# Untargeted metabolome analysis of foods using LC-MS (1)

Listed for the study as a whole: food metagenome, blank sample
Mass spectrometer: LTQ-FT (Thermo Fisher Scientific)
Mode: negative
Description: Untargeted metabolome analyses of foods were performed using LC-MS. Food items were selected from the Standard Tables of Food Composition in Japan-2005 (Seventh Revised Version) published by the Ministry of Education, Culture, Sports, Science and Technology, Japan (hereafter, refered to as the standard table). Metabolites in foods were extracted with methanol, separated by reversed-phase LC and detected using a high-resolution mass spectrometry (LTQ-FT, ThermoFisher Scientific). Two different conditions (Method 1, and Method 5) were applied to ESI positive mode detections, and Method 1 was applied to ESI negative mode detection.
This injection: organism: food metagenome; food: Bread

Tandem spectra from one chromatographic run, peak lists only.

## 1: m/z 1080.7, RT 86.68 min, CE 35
mz = [582.0, 640.2, 750.5, 818.3, 819.5, 826.8, 981.7, 1007.2];
intensity = [86, 357, 612, 999, 431, 233, 287, 301];

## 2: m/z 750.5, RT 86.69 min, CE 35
mz = [690.4];
intensity = [999];

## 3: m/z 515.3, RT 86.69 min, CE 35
mz = [253.1, 254.1, 279.2, 280.3];
intensity = [57, 39, 775, 999];

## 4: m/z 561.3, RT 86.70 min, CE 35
mz = [253.2, 254.4, 255.2, 279.3, 280.3, 281.3, 515.2, 516.6, 517.3];
intensity = [40, 56, 22, 332, 280, 334, 75, 404, 999];

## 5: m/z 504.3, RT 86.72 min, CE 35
mz = [279.3];
intensity = [999];

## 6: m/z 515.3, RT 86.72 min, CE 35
mz = [253.1, 254.1, 279.2, 280.3];
intensity = [72, 29, 447, 999];

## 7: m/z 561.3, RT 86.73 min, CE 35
mz = [253.1, 254.1, 255.2, 279.3, 280.3, 281.3, 515.2, 516.5, 517.2];
intensity = [29, 38, 34, 352, 305, 243, 78, 258, 999];

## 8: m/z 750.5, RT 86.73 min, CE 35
mz = [689.7, 690.6];
intensity = [133, 999];

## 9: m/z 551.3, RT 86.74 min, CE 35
mz = [253.3, 255.8, 279.3, 280.4, 429.5, 473.8, 496.1, 508.8, 515.1, 535.1];
intensity = [106, 173, 999, 164, 132, 99, 107, 162, 177, 159];

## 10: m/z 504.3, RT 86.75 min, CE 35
mz = [279.2];
intensity = [999];

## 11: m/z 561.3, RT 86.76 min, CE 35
mz = [253.1, 254.1, 255.1, 279.3, 280.3, 281.4, 515.3, 516.3, 517.2];
intensity = [47, 27, 32, 300, 340, 219, 111, 276, 999];

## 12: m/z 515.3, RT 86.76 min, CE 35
mz = [253.1, 254.2, 279.2, 280.4];
intensity = [79, 54, 659, 999];

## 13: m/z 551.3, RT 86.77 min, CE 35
mz = [279.3, 280.2, 358.7, 412.6, 475.4, 491.4, 508.6, 515.1, 516.1, 534.9];
intensity = [999, 401, 82, 104, 137, 178, 87, 550, 93, 412];

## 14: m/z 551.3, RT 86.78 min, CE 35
mz = [203.8, 221.8, 253.3, 254.3, 279.2, 280.2, 456.1, 502.3, 516.2, 534.2];
intensity = [170, 203, 119, 156, 499, 408, 449, 186, 999, 222];

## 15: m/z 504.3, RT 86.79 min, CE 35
mz = [279.3];
intensity = [999];

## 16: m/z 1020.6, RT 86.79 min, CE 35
mz = [500.2];
intensity = [999];

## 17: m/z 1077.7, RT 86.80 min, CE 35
mz = [470.7, 1059.5, 1060.4];
intensity = [400, 999, 321];

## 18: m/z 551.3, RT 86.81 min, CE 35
mz = [221.8, 253.2, 279.3, 280.3, 323.4, 341.1, 456.2, 465.5, 515.2, 516.2];
intensity = [75, 73, 999, 216, 87, 68, 316, 82, 747, 261];

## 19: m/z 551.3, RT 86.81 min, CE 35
mz = [235.0, 254.2, 267.1, 279.3, 280.1, 457.3, 464.4, 473.6, 515.2, 517.5];
intensity = [195, 123, 365, 999, 442, 278, 134, 549, 515, 171];

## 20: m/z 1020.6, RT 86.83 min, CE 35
mz = [708.5, 977.8];
intensity = [515, 999];

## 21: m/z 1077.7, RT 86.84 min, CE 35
mz = [382.2, 461.7, 814.3];
intensity = [942, 999, 611];

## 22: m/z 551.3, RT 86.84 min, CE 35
mz = [221.6, 271.0, 279.4, 280.5, 405.3, 417.6, 456.2, 502.5, 515.5, 516.3];
intensity = [451, 250, 706, 820, 395, 293, 250, 233, 911, 999];

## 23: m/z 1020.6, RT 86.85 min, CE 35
mz = [660.0, 689.3];
intensity = [999, 269];

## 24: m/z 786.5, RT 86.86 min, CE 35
mz = [279.4, 281.4, 283.4, 415.3, 417.3, 419.3, 437.3, 699.4];
intensity = [21, 26, 52, 44, 52, 128, 29, 999];

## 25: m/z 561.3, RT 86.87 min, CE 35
mz = [253.1, 279.3, 515.1];
intensity = [75, 677, 999];

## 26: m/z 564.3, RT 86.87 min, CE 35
mz = [279.3, 280.3, 281.3, 504.3, 517.0, 518.2];
intensity = [44, 26, 28, 999, 153, 22];

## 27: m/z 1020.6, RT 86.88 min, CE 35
mz = [331.5, 486.5, 826.5, 984.6, 1002.2];
intensity = [126, 999, 832, 625, 326];

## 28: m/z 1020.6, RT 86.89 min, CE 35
mz = [504.2, 530.9, 674.9, 845.8, 909.4];
intensity = [615, 714, 736, 999, 766];

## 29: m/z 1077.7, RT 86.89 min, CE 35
mz = [295.4, 452.1, 766.5, 940.1, 1003.3];
intensity = [443, 907, 999, 510, 968];

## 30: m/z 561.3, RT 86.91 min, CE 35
mz = [253.2, 279.3, 515.1];
intensity = [68, 642, 999];
